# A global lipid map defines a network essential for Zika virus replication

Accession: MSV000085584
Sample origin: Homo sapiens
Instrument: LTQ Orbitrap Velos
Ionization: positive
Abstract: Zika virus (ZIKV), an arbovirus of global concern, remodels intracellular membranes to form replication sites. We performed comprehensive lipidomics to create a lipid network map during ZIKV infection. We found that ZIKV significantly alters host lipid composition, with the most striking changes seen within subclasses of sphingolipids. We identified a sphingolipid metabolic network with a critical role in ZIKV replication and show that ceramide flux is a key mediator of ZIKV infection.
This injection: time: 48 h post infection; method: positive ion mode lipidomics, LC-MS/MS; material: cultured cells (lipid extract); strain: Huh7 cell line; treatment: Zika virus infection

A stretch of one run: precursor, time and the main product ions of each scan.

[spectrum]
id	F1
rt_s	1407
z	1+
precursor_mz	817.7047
|mz|abundance|
|---:|---:|
|184.057|999|
|185.039|301|
|186.054|89|
|799.838|120|

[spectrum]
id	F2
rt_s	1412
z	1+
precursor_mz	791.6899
|mz|abundance|
|---:|---:|
|184.012|999|
|185.005|251|
|186.019|72|
|666.642|151|
|667.609|148|
|772.690|40|
|773.695|93|

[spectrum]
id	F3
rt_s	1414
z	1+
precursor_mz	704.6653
|mz|abundance|
|---:|---:|
|173.006|22|
|184.134|280|
|283.239|21|
|340.367|46|
|392.336|26|
|436.421|22|
|447.165|28|
|465.669|28|
|575.546|24|
|579.429|134|
|617.446|33|
|627.639|24|
|628.637|766|
|630.771|27|
|644.572|58|
|646.635|999|
|647.832|30|
|650.083|25|
|651.431|28|
|658.799|30|
|669.635|56|
|673.935|23|
|674.898|40|
|686.596|329|
|687.610|216|
|688.513|23|

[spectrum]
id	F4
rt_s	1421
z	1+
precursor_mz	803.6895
|mz|abundance|
|---:|---:|
|184.023|999|
|184.983|218|
|185.989|59|
|784.746|84|
|785.640|168|

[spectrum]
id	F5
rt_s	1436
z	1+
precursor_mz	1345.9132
|mz|abundance|
|---:|---:|
|275.003|23|
|547.528|75|
|605.596|35|
|743.438|68|
|768.827|50|
|795.563|24|
|796.598|131|
|798.541|89|
|799.599|38|
|822.356|62|
|823.576|165|
|824.339|33|
|825.490|22|
|851.631|33|
|855.437|29|
|873.468|46|
|914.875|29|
|996.918|570|
|997.779|999|
|1026.022|57|
|1033.813|74|
|1083.697|21|
|1184.076|36|
|1228.185|52|
|1228.889|39|
|1252.189|24|
|1263.798|85|
|1270.262|33|
|1273.310|48|
|1288.265|107|
|1326.733|131|
|1328.302|141|

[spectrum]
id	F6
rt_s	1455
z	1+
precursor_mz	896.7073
|mz|abundance|
|---:|---:|
|184.048|489|
|658.699|21|
|711.798|68|
|820.794|100|
|836.736|43|
|837.873|93|
|838.762|999|

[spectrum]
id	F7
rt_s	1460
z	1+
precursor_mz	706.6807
|mz|abundance|
|---:|---:|
|184.123|69|
|450.543|20|
|453.180|39|
|454.346|32|
|579.415|250|
|580.467|695|
|581.378|36|
|595.642|30|
|600.620|22|
|622.543|25|
|630.705|875|
|648.638|999|
|650.231|31|
|652.353|27|
|688.690|134|
|689.689|32|

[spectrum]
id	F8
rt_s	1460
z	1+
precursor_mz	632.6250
|mz|abundance|
|---:|---:|
|121.101|22|
|252.269|127|
|253.272|100|
|264.269|999|
|265.272|918|
|266.275|152|
|282.279|248|
|283.283|221|
|284.285|34|
|613.611|81|
|614.618|56|

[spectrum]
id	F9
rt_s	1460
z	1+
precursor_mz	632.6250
|mz|abundance|
|---:|---:|
|264.278|523|
|265.257|459|
|266.267|87|
|282.259|60|
|283.286|55|
|367.375|31|
|409.406|31|
|601.652|136|
|602.643|82|
|613.657|999|
|614.609|547|
|632.628|60|

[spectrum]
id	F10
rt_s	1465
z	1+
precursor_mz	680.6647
|mz|abundance|
|---:|---:|
|302.245|37|
|350.260|30|
|352.326|28|
|397.373|32|
|422.395|31|
|495.447|21|
|567.271|29|
|604.555|633|
|605.616|26|
|622.492|999|
|623.952|57|
|624.822|84|
|627.909|28|
|644.646|162|
|662.624|784|
|663.927|83|

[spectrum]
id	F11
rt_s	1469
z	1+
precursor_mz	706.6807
|mz|abundance|
|---:|---:|
|184.179|122|
|327.280|21|
|453.398|112|
|454.407|124|
|579.443|428|
|580.424|999|
|581.530|81|
|630.094|55|
|630.807|650|
|648.656|985|
|649.573|22|
|688.812|97|
|689.642|51|

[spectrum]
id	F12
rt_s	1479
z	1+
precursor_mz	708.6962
|mz|abundance|
|---:|---:|
|278.274|34|
|285.330|38|
|287.217|33|
|341.256|72|
|345.337|43|
|409.463|434|
|411.385|59|
|435.407|40|
|437.346|446|
|439.405|111|
|463.509|42|
|465.462|436|
|485.570|35|
|491.515|221|
|493.455|500|
|512.584|46|
|521.626|200|
|547.552|33|
|557.378|39|
|575.499|122|
|579.746|34|
|582.466|74|
|603.523|182|
|606.513|29|
|611.698|30|
|624.291|49|
|626.518|34|
|630.686|42|
|632.777|85|
|648.867|83|
|649.763|39|
|650.742|999|
|662.748|69|
|688.804|31|
|690.684|695|
|691.610|534|

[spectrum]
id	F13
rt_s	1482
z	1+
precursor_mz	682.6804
|mz|abundance|
|---:|---:|
|262.221|38|
|297.354|36|
|311.361|74|
|325.360|26|
|357.392|33|
|381.368|22|
|383.361|196|
|409.370|100|
|411.477|52|
|413.186|22|
|427.767|36|
|439.507|26|
|440.497|32|
|527.651|24|
|559.516|21|
|577.708|241|
|624.631|263|
|631.225|20|
|646.808|46|
|647.709|36|
|664.679|999|
|665.605|131|

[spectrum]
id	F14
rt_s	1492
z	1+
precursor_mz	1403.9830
|mz|abundance|
|---:|---:|
|547.747|50|
|548.522|67|
|575.468|570|
|576.592|999|
|577.779|128|
|697.132|79|
|723.713|221|
|827.392|61|
|829.655|105|
|831.496|168|
|839.225|206|
|853.306|206|
|857.469|209|
|1160.849|89|
|1218.966|318|
|1310.384|91|
|1344.556|126|
|1351.229|56|
|1357.264|140|
|1367.839|105|
|1377.056|203|
|1384.130|146|
|1386.014|482|

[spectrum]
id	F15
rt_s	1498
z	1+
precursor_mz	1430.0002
|mz|abundance|
|---:|---:|
|547.351|257|
|574.543|133|
|575.646|192|
|576.572|396|
|577.566|574|
|578.436|134|
|579.536|202|
|581.226|241|
|599.765|197|
|601.879|891|
|602.731|791|
|603.543|671|
|605.491|133|
|796.540|143|
|821.485|267|
|823.432|195|
|825.490|188|
|827.686|473|
|836.570|178|
|837.431|999|
|839.378|336|
|849.571|169|
|851.346|350|
|853.525|182|
|854.444|626|
|855.582|600|
|857.374|430|
|865.605|467|
|866.649|220|
|869.691|176|
|877.508|312|
|891.365|164|
|1165.984|200|
|1173.687|366|
|1329.896|168|
|1386.150|148|

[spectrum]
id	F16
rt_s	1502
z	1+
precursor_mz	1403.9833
|mz|abundance|
|---:|---:|
|547.532|64|
|549.550|104|
|550.659|146|
|576.463|258|
|577.565|177|
|579.688|93|
|795.034|52|
|809.612|260|
|821.445|41|
|825.285|49|
|827.453|120|
|837.208|129|
|839.713|77|
|849.542|50|
|853.557|104|
|855.442|96|
|864.318|54|
|876.663|130|
|877.690|45|
|959.799|113|
|966.776|87|
|994.648|93|
|1001.878|122|
|1121.791|74|
|1126.772|59|
|1162.387|69|
|1181.797|102|
|1217.983|80|
|1219.089|241|
|1272.650|87|
|1280.639|128|
|1293.942|51|
|1306.079|186|
|1318.809|154|
|1346.672|82|
|1403.980|999|

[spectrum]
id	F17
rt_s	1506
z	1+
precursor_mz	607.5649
|mz|abundance|
|---:|---:|
|137.059|27|
|139.122|6|
|151.102|24|
|153.141|14|
|165.106|13|
|179.147|7|
|193.221|11|
|239.220|6|
|249.178|73|
|267.141|279|
|268.221|14|
|295.112|6|
|323.295|25|
|325.319|17|
|341.363|8|
|495.297|9|
|525.331|6|
|551.325|41|
|589.633|36|
|590.507|20|
|607.571|999|

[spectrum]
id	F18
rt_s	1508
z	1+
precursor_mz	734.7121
|mz|abundance|
|---:|---:|
|184.147|999|
|185.093|36|
|333.365|54|
|349.360|37|
|351.386|40|
|365.301|108|
|366.419|62|
|367.229|169|
|465.527|87|
|467.551|166|
|491.599|53|
|493.558|44|
|495.525|31|
|506.602|35|
|508.696|36|
|517.558|29|
|519.512|39|
|537.630|37|
|547.604|33|
|549.654|105|
|588.362|21|
|593.559|41|
|618.691|23|
|619.500|25|
|640.700|23|
|658.722|464|
|674.696|130|
|676.820|729|
|678.792|27|
|698.791|27|
|699.968|23|
|715.727|41|
|716.753|295|
|717.723|122|
|726.334|24|
|734.714|773|

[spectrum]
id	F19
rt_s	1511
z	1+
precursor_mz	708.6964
|mz|abundance|
|---:|---:|
|451.495|21|
|632.598|688|
|650.602|999|
|651.474|26|
|653.144|25|
|690.607|59|
|691.708|44|
|708.691|133|

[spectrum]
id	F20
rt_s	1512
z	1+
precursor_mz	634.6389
|mz|abundance|
|---:|---:|
|252.269|97|
|253.272|123|
|254.275|40|
|264.268|765|
|265.272|999|
|266.275|308|
|282.279|180|
|283.283|230|
|284.285|79|
|368.388|29|
|369.393|30|
|370.396|20|
|616.634|70|
|634.642|52|

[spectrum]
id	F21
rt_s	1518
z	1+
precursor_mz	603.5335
|mz|abundance|
|---:|---:|
|135.049|85|
|137.082|25|
|149.070|80|
|151.028|37|
|163.087|50|
|165.104|55|
|177.176|24|
|191.132|20|
|247.224|212|
|252.232|316|
|253.216|74|
|263.234|26|
|265.230|999|
|266.246|26|
|303.258|30|
|319.314|22|
|320.236|27|
|321.256|299|
|323.316|27|
|339.272|24|
|511.539|24|
|528.737|23|
|529.506|194|
|547.646|32|
|585.585|48|

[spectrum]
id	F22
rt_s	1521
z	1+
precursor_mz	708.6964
|mz|abundance|
|---:|---:|
|241.265|40|
|269.260|50|
|278.127|41|
|311.324|157|
|313.361|91|
|318.349|43|
|325.293|36|
|339.317|142|
|341.345|212|
|407.500|36|
|409.365|84|
|411.368|38|
|423.361|95|
|435.499|52|
|437.457|263|
|438.471|114|
|449.407|43|
|456.686|62|
|549.428|47|
|577.368|54|
|632.637|776|
|648.706|79|
|649.785|101|
|650.725|999|
|651.706|65|
|652.879|70|
|654.580|38|
|656.139|37|
|662.842|55|
|663.529|98|
|673.810|610|
|681.649|65|
|690.776|570|
|691.658|839|
|692.489|58|
|708.694|803|

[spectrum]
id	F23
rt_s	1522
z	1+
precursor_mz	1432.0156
|mz|abundance|
|---:|---:|
|547.538|344|
|549.675|190|
|575.415|353|
|576.268|536|
|577.457|284|
|578.622|114|
|580.499|194|
|589.669|118|
|604.521|192|
|639.416|120|
|743.449|131|
|746.554|81|
|835.269|226|
|836.507|165|
|837.527|177|
|839.434|242|
|841.676|128|
|850.448|136|
|853.384|999|
|854.406|142|
|855.480|273|
|856.573|177|
|857.559|499|
|865.526|217|
|871.553|123|
|882.715|111|
|885.539|491|
|1015.941|147|
|1151.695|362|
|1173.854|101|
|1174.847|207|
|1175.512|110|
|1224.314|191|
|1348.684|101|
|1404.116|184|
|1413.852|461|

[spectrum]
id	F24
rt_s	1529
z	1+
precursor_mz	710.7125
|mz|abundance|
|---:|---:|
|311.334|187|
|325.332|189|
|327.288|55|
|341.242|102|
|343.246|57|
|365.300|79|
|409.432|63|
|411.400|282|
|426.467|127|
|428.469|73|
|437.486|39|
|438.446|67|
|439.455|121|
|440.511|47|
|465.268|131|
|467.527|408|
|482.543|57|
|493.545|237|
|495.569|191|
|521.429|68|
|523.490|101|
|549.613|44|
|552.561|46|
|554.781|62|
|585.715|62|
|605.620|220|
|613.823|102|
|623.905|69|
|649.461|47|
|651.055|91|
|652.705|999|
|655.865|97|
|675.635|54|
|692.041|47|
|692.870|613|
|693.873|109|

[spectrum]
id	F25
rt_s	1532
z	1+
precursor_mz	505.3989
|mz|abundance|
|---:|---:|
|137.178|47|
|165.061|32|
|193.047|51|
|235.191|59|
|253.206|84|
|271.337|34|
|283.036|76|
|297.362|46|
|309.326|37|
|321.302|25|
|329.337|40|
|331.340|29|
|333.333|39|
|341.314|32|
|350.272|34|
|351.376|51|
|363.839|70|
|364.913|45|
|369.014|94|
|415.759|33|
|420.010|71|
|421.144|61|
|433.367|37|
|438.108|27|
|445.317|110|
|447.138|288|
|448.163|29|
|449.531|31|
|462.713|50|
|469.560|119|
|470.290|28|
|478.181|76|
|487.483|999|
|488.410|229|
|491.099|45|
|497.198|115|

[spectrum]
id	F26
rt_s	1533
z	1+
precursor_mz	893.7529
|mz|abundance|
|---:|---:|
|91.012|348|
|175.786|274|
|184.073|414|
|220.899|237|
|226.109|308|
|261.713|248|
|290.834|289|
|293.211|513|
|308.898|275|
|317.212|504|
|319.226|489|
|342.094|223|
|342.121|249|
|379.465|280|
|538.096|235|
|549.484|296|
|565.415|697|
|585.431|284|
|611.462|992|
|637.482|999|
|643.471|444|
|710.348|267|
|710.695|393|
|735.185|274|
|809.244|278|
|809.500|295|

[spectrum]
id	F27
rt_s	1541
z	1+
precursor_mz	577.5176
|mz|abundance|
|---:|---:|
|121.045|20|
|123.119|38|
|125.148|17|
|135.068|54|
|137.055|44|
|149.075|35|
|151.087|50|
|163.136|43|
|165.065|46|
|177.194|22|
|179.203|16|
|191.107|15|
|219.118|13|
|221.218|29|
|237.140|53|
|238.284|30|
|239.207|239|
|247.202|128|
|265.199|572|
|266.273|42|
|267.180|15|
|297.299|14|
|303.285|17|
|313.373|16|
|321.205|210|
|322.335|24|
|339.234|21|
|340.244|19|
|341.265|21|
|502.366|24|
|503.482|104|
|521.575|18|
|558.495|14|
|559.511|44|
|577.512|999|

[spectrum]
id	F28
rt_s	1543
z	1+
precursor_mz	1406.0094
|mz|abundance|
|---:|---:|
|576.079|357|
|580.702|355|
|686.537|616|
|809.481|381|
|826.544|344|
|827.668|724|
|831.413|475|
|843.593|780|
|853.679|439|
|858.450|683|
|868.352|351|
|871.770|378|
|880.681|493|
|1050.953|494|
|1067.428|550|
|1149.862|522|
|1179.379|544|
|1203.028|526|
|1209.620|482|
|1240.931|489|
|1241.792|443|
|1303.216|404|
|1305.783|409|
|1336.063|431|
|1345.498|393|
|1347.059|386|
|1348.082|351|
|1348.968|471|
|1372.190|572|
|1375.878|421|
|1376.684|516|
|1377.545|506|
|1378.416|621|
|1384.388|769|
|1388.253|852|
|1389.385|999|

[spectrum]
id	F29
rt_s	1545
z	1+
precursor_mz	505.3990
|mz|abundance|
|---:|---:|
|120.924|204|
|158.994|132|
|177.097|195|
|189.220|465|
|215.181|149|
|221.068|248|
|239.213|232|
|253.185|999|
|257.302|149|
|265.294|262|
|269.100|379|
|283.237|524|
|300.190|147|
|311.347|210|
|379.350|131|
|385.714|157|
|409.681|138|
|420.231|197|
|429.037|236|
|433.520|277|
|437.359|154|
|440.401|258|
|445.408|843|
|446.285|293|
|447.277|869|
|449.710|203|
|461.671|802|
|462.517|147|
|463.405|186|
|464.425|207|
|465.267|169|
|469.543|214|
|483.764|189|
|486.917|514|
|488.502|856|
|497.355|883|

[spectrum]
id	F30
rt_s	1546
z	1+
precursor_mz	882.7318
|mz|abundance|
|---:|---:|
|197.065|999|
|217.217|30|
|231.183|22|
|237.103|77|
|259.250|21|
|327.293|24|
|341.298|22|
|395.396|20|
|463.483|26|
|477.450|26|
|531.551|21|
|545.570|45|
|579.481|21|
|599.660|30|
|601.695|31|
|613.657|30|
|647.624|25|
|681.689|354|
|715.669|26|
|741.776|22|
|783.707|27|
|865.764|494|

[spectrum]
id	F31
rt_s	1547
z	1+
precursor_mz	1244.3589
|mz|abundance|
|---:|---:|
|313.176|120|
|514.452|140|
|577.572|166|
|607.320|173|
|615.580|127|
|624.263|148|
|837.694|136|
|874.685|159|
|880.345|118|
|896.784|355|
|909.727|362|
|910.703|999|
|911.739|410|
|914.728|129|
|938.758|325|
|976.463|92|
|1003.857|138|
|1007.699|302|
|1035.136|145|
|1061.626|175|
|1077.885|155|
|1102.935|74|
|1107.710|75|
|1144.072|399|
|1157.665|170|
|1160.631|139|
|1162.755|119|
|1163.890|87|
|1187.141|202|
|1202.809|171|
|1208.073|73|
|1215.967|424|
|1227.133|802|
|1227.939|319|
|1229.818|277|
|1230.970|328|

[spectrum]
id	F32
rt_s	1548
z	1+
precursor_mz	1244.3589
|mz|abundance|
|---:|---:|
|551.234|27|
|782.740|23|
|837.610|26|
|864.709|22|
|878.391|23|
|879.194|52|
|895.839|38|
|896.805|39|
|905.446|47|
|909.754|999|
|910.775|461|
|922.771|72|
|923.790|27|
|939.631|26|
|958.443|26|
|961.078|46|
|961.772|21|
|1077.723|25|
|1094.687|22|
|1095.861|22|
|1111.954|91|
|1161.306|31|
|1175.883|21|
|1184.068|29|
|1185.152|141|
|1193.784|25|
|1196.058|34|
|1206.996|26|
|1226.129|451|
|1227.105|212|
|1229.036|64|
|1229.973|65|
|1237.067|39|

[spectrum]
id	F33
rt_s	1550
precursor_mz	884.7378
|mz|abundance|
|---:|---:|
|197.048|999|
|198.055|390|
|199.049|115|
|206.168|27|
|217.201|32|
|231.281|24|
|237.151|67|
|238.158|38|
|245.293|27|
|273.118|23|
|299.324|28|
|395.407|26|
|396.445|35|
|465.534|26|
|533.554|36|
|546.582|24|
|547.590|57|
|575.595|38|
|587.675|35|
|600.648|25|
|601.595|63|
|602.501|41|
|614.714|39|
|615.478|48|
|626.599|26|
|627.541|36|
|628.450|28|
|629.576|29|
|657.571|24|
|681.799|25|
|682.670|175|
|683.677|337|
|743.746|77|
|797.638|31|
|866.811|64|
|867.746|671|

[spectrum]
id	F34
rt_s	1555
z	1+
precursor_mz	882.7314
|mz|abundance|
|---:|---:|
|197.057|999|
|217.271|44|
|231.213|22|
|233.267|20|
|237.104|54|
|243.240|23|
|311.345|23|
|341.378|30|
|353.405|27|
|397.392|25|
|421.356|50|
|435.536|21|
|437.489|24|
|441.340|32|
|455.402|23|
|461.533|20|
|463.507|36|
|477.442|24|
|511.425|26|
|531.522|33|
|545.547|29|
|555.502|40|
|579.429|47|
|601.631|29|
|613.634|22|
|629.562|44|
|643.563|31|
|647.575|25|
|657.635|23|
|681.646|331|
|783.657|24|
|795.722|22|
|797.964|73|
|865.172|49|
|865.817|434|

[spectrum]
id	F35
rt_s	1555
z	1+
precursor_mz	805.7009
|mz|abundance|
|---:|---:|
|92.923|62|
|93.980|43|
|163.930|44|
|184.072|161|
|212.768|41|
|339.259|46|
|453.852|45|
|483.029|45|
|566.388|47|
|783.551|49|
|787.584|999|

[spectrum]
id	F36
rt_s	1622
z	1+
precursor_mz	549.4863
|mz|abundance|
|---:|---:|
|121.059|55|
|123.089|60|
|135.060|87|
|137.101|59|
|138.971|14|
|149.103|63|
|151.084|40|
|153.095|15|
|163.209|34|
|165.125|18|
|177.135|22|
|193.219|15|
|209.236|15|
|210.201|11|
|211.168|135|
|219.173|105|
|220.238|18|
|221.260|29|
|237.200|407|
|238.196|69|
|239.181|213|
|247.258|54|
|265.231|299|
|266.272|9|
|267.293|12|
|275.239|15|
|285.199|65|
|293.296|57|
|311.288|47|
|312.258|44|
|313.251|282|
|321.347|46|
|474.494|21|
|475.437|82|
|493.450|13|
|549.481|999|

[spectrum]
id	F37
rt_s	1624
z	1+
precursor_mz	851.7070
|mz|abundance|
|---:|---:|
|543.458|10|
|547.458|25|
|549.505|16|
|569.454|302|
|570.457|19|
|571.469|117|
|575.501|52|
|595.484|77|
|597.490|449|
|598.464|31|
|623.505|50|
|625.525|29|
|851.717|999|

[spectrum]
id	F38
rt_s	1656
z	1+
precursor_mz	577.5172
|mz|abundance|
|---:|---:|
|121.052|32|
|123.074|44|
|135.058|81|
|137.061|48|
|149.078|52|
|151.128|48|
|163.095|38|
|165.147|42|
|177.113|25|
|219.165|32|
|220.211|21|
|221.231|22|
|237.144|98|
|238.154|65|
|239.211|233|
|246.226|17|
|247.214|139|
|263.161|19|
|264.233|22|
|265.227|581|
|266.208|74|
|293.273|20|
|311.225|23|
|312.243|32|
|313.231|179|
|314.335|24|
|319.216|22|
|320.258|32|
|321.277|112|
|322.268|18|
|339.251|150|
|340.289|235|
|341.254|100|
|502.434|29|
|503.476|66|
|577.523|999|

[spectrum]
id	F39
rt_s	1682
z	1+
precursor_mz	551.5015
|mz|abundance|
|---:|---:|
|123.056|70|
|125.113|25|
|137.047|60|
|151.132|36|
|165.098|26|
|211.242|35|
|221.238|63|
|239.176|553|
|257.207|12|
|267.277|17|
|295.322|13|
|297.238|14|
|313.336|17|
|314.287|16|
|551.509|999|

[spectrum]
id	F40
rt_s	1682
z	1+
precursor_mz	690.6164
|mz|abundance|
|---:|---:|
|302.240|22|
|369.387|999|
|380.285|21|
|549.544|34|
|575.464|22|
|672.755|25|
|673.640|245|
